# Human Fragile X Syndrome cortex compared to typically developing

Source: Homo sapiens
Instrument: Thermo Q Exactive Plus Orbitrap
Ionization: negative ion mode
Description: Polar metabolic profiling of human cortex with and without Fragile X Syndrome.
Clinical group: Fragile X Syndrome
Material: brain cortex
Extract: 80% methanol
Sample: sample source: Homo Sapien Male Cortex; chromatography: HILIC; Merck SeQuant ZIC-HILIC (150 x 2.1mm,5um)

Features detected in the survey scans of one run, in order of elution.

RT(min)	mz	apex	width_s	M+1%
7.01	218.022	6.0e4	20	-
7.01	211.083	5.7e4	19	-
7.01	144.066	3.3e4	19	-
7.01	285.974	3.1e4	14	-
7.03	222.044	1.6e5	18	-
7.03	309.100	1.1e5	12	14
7.03	163.039	9.3e4	19	-
7.03	401.157	9.0e4	16	22
7.03	391.155	9.0e4	16	20
7.03	242.041	7.9e4	21	-
7.03	300.040	5.9e4	35	-
7.03	219.031	5.0e4	12	-
7.03	276.120	5.0e4	31	-
7.03	446.098	4.5e4	19	-
7.03	196.028	3.7e4	23	-
7.03	406.903	3.5e4	32	19
7.03	112.987	3.0e4	17	-
7.04	332.135	9.7e4	12	-
7.06	107.035	2.4e5	9	-
7.06	333.012	2.4e5	17	-
7.06	264.077	2.2e5	13	11
7.06	132.056	1.6e5	10	-
7.06	255.035	1.4e5	17	-
7.06	176.075	1.1e5	26	-
7.06	145.051	1.1e5	9	-
7.06	332.147	8.3e4	29	-
7.06	332.016	6.3e4	16	-
7.06	351.074	6.0e4	18	-
7.06	346.162	5.9e4	30	-
7.06	410.990	4.6e4	16	38
7.06	124.050	4.6e4	7	-
7.06	177.057	4.4e4	17	-
7.06	84.044	4.3e4	22	-
7.06	254.039	4.3e4	16	-
7.06	92.024	4.3e4	12	-
7.06	127.050	4.1e4	29	-
7.06	378.128	3.2e4	16	-
7.06	297.047	3.0e4	16	-
7.08	310.119	1.4e5	13	-
7.08	75.007	9.5e4	10	-
7.08	193.017	8.1e4	16	-
7.08	148.051	6.6e4	10	-
7.08	341.172	5.2e4	16	25
7.08	130.040	5.1e4	10	-
7.08	237.024	3.9e4	17	-
7.08	166.017	3.7e4	16	-
7.08	203.051	2.9e4	16	-
7.08	349.089	2.9e4	27	-
7.10	109.039	1.9e5	9	-
7.10	131.045	1.3e5	35	-
7.10	83.024	1.2e5	9	-
7.10	91.029	8.7e4	12	-
7.10	120.056	7.2e4	10	-
7.10	136.051	7.0e4	7	-
7.10	121.051	6.7e4	7	-
7.10	316.151	6.1e4	98	-
7.10	118.040	6.0e4	9	-
7.10	150.066	5.9e4	6	-
7.10	282.121	5.8e4	26	-
7.10	369.099	5.2e4	16	-
7.10	334.054	3.6e4	20	-
7.10	110.035	3.1e4	10	-
7.10	155.107	3.0e4	14	-
7.10	187.061	3.0e4	13	-
7.13	173.042	8.8e4	14	-
7.13	187.037	5.8e4	17	-
7.13	190.071	5.2e4	14	-
7.13	258.056	3.6e4	22	-
7.13	122.966	3.6e4	46	-
7.13	369.121	3.2e4	12	-
7.13	113.071	3.0e4	10	-
7.13	263.058	3.0e4	16	-
7.13	153.064	2.9e4	12	-
7.13	308.013	2.9e4	20	-
7.13	256.059	8.4e4	23	-
7.15	173.957	7.3e4	72	-
7.15	302.136	7.2e4	39	-
7.15	247.113	5.5e4	21	-
7.15	155.946	4.8e4	45	-
7.15	396.163	4.5e4	18	14
7.15	133.991	4.2e4	121	-
7.15	204.033	4.1e4	19	-
7.15	118.050	3.8e4	42	-
7.15	385.110	3.8e4	17	-
7.15	268.050	3.6e4	16	-
7.15	131.070	3.2e4	16	-
7.16	258.110	4.5e4	22	-
7.16	378.105	3.3e4	22	-
7.18	241.094	2.1e5	25	-
7.18	171.077	1.0e5	26	-
7.18	242.115	7.1e4	23	-
7.18	292.085	5.8e4	13	9
7.18	88.003	2.9e4	9	-
7.20	114.018	8.7e4	23	-
7.20	222.098	6.4e4	19	-
7.20	135.022	5.8e4	10	-
7.20	470.226	4.3e4	26	-
7.20	294.088	1.8e5	14	-
7.22	75.007	2.5e5	9	-
7.22	339.110	1.4e5	23	17
7.22	173.092	5.7e4	20	-
7.22	205.028	4.0e4	16	-
7.22	338.115	3.8e4	23	-
7.22	156.943	3.7e4	32	-
7.22	215.092	3.2e4	12	-
7.25	405.096	5.0e4	13	-
7.25	74.989	3.2e4	43	-
7.25	213.143	3.0e4	26	-
7.25	162.959	3.0e4	14	-
7.27	317.067	6.5e4	18	21
7.27	272.173	5.8e4	20	-
7.27	164.038	5.5e4	20	-
7.27	86.023	2.9e4	14	-
7.30	356.120	1.3e5	12	-
7.30	279.066	1.2e5	35	17
7.30	96.976	1.1e5	187	-
7.30	386.973	3.3e4	19	-
7.30	320.080	3.2e4	10	-
7.30	204.913	3.2e4	25	-
7.30	126.091	3.0e4	30	-
7.30	245.059	3.7e4	9	-
7.30	277.104	3.0e4	23	-
7.32	293.049	8.8e4	11	-
7.32	293.069	6.9e4	20	-
7.32	315.985	4.0e4	19	-
7.34	144.029	1.4e5	23	-
7.34	89.026	5.7e4	26	-
7.34	135.036	4.2e4	13	-
7.34	333.995	4.2e4	15	-
7.34	308.995	4.2e4	16	-
7.34	153.091	4.2e4	146	-
7.34	194.996	4.1e4	16	-
7.34	132.867	3.6e4	14	-
7.34	186.114	3.3e4	46	-
7.35	279.053	2.3e5	12	-
7.35	665.122	7.4e4	19	24
7.35	278.057	6.5e4	12	-
7.37	238.007	9.3e4	21	-
7.37	167.027	3.5e4	6	-
7.37	157.011	3.5e4	13	-
7.39	664.119	2.9e5	22	-
7.39	121.028	2.8e5	9	12
7.39	244.167	1.9e5	19	-
7.39	316.981	1.5e5	20	-
7.39	327.057	1.2e5	19	-
7.39	315.094	9.3e4	16	-
7.39	287.052	8.7e4	17	-
7.39	253.093	5.5e4	24	-
7.39	394.958	3.0e4	19	-
7.42	107.035	2.5e5	10	-
7.42	115.075	2.1e5	4	-
7.42	132.056	1.5e5	9	-
7.42	71.012	1.5e5	29	-
7.42	334.992	1.1e5	20	17
7.42	157.051	6.5e4	10	-
7.42	134.035	5.6e4	7	-
7.42	150.066	4.6e4	9	-
7.42	105.045	4.0e4	9	-
7.42	378.097	6.7e4	18	20
7.44	303.058	2.1e5	13	-
7.44	152.995	1.2e5	10	-
7.44	201.087	9.0e4	28	-
7.44	167.012	5.5e4	7	-
7.44	346.056	5.4e4	18	12
7.44	572.080	4.5e4	20	-
7.44	325.040	3.9e4	15	-
7.44	134.977	3.5e4	20	-
7.44	379.069	3.3e4	17	-
7.46	135.033	1.7e5	19	-
7.46	283.030	1.6e5	20	5
7.46	263.071	6.4e4	23	-
7.46	245.060	5.6e4	16	-
7.49	142.998	3.2e5	9	-
7.49	361.007	1.7e5	21	16
7.49	113.023	1.5e5	28	-
7.49	267.025	1.2e5	13	6
7.49	167.027	6.7e4	12	-
7.49	121.050	5.3e4	10	-
7.49	282.034	4.7e4	16	-
7.49	359.048	4.2e4	16	-
7.49	360.011	4.1e4	21	-
7.49	82.040	3.5e4	17	-
7.49	414.076	3.3e4	9	18
7.49	438.985	3.2e4	22	-
7.49	173.117	3.2e4	17	-
7.49	267.013	3.1e4	12	-
7.49	336.054	1.5e5	10	14
7.51	121.028	3.0e5	6	-
7.51	366.109	2.0e5	12	-
7.51	87.007	1.8e5	7	-
7.51	168.017	1.6e5	16	-
7.51	152.995	1.4e5	9	-
7.51	158.045	1.3e5	16	-
7.51	160.024	4.7e4	19	-
7.51	277.086	4.5e4	22	-
7.51	153.016	4.4e4	20	-
7.51	242.052	4.2e4	11	-
7.51	435.054	3.9e4	9	-
7.51	189.077	3.2e4	13	-
7.51	277.074	3.0e4	15	-
